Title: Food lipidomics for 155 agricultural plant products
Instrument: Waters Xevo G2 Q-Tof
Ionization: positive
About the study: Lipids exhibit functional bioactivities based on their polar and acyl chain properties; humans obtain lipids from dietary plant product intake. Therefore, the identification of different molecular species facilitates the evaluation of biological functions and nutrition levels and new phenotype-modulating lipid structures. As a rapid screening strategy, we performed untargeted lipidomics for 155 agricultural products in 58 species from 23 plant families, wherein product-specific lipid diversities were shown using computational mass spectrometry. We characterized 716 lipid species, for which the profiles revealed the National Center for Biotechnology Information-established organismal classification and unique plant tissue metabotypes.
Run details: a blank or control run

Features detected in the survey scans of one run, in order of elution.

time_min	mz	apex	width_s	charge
13.99	139.128	2.0e2	2	-
13.99	182.981	2.8e2	2	-
14.00	251.183	2.2e2	3	-
14.02	170.127	5.8e2	2	-
14.04	170.129	6.3e2	6	-
14.04	155.975	3.6e2	7	-
14.05	169.131	3.6e2	3	-
14.06	182.989	2.6e2	2	-
14.06	217.106	2.0e2	2	-
14.07	163.134	5.4e2	1	-
14.09	129.104	4.6e2	2	-
14.11	155.980	4.6e2	1	-
14.13	149.023	2.3e2	6	-
14.13	172.956	1.9e2	4	-
14.13	207.162	2.0e2	3	-
14.16	182.987	5.5e2	2	-
14.16	146.982	5.0e2	4	-
14.17	169.134	2.6e2	5	-
14.18	129.102	2.2e2	3	-
14.20	234.057	3.2e2	2	-
14.20	155.972	4.0e2	2	-
14.21	155.978	5.9e2	1	-
14.21	199.168	2.3e2	2	-
14.22	190.962	6.3e2	2	-
14.22	279.092	3.2e2	5	-
14.24	215.026	3.7e2	2	-
14.24	169.136	3.7e2	3	-
14.25	182.987	3.0e2	4	-
14.25	103.958	2.1e2	3	-
14.25	184.986	2.0e2	2	-
14.26	183.141	3.0e2	1	-
14.27	182.989	5.9e2	2	-
14.27	185.111	3.7e2	2	-
14.28	182.981	4.7e2	3	-
14.29	251.180	3.5e2	2	-
14.29	155.966	2.8e2	2	-
14.29	169.132	2.8e2	2	-
14.29	139.049	2.8e2	1	-
14.30	391.287	2.8e2	2	-
14.30	129.104	2.1e2	3	-
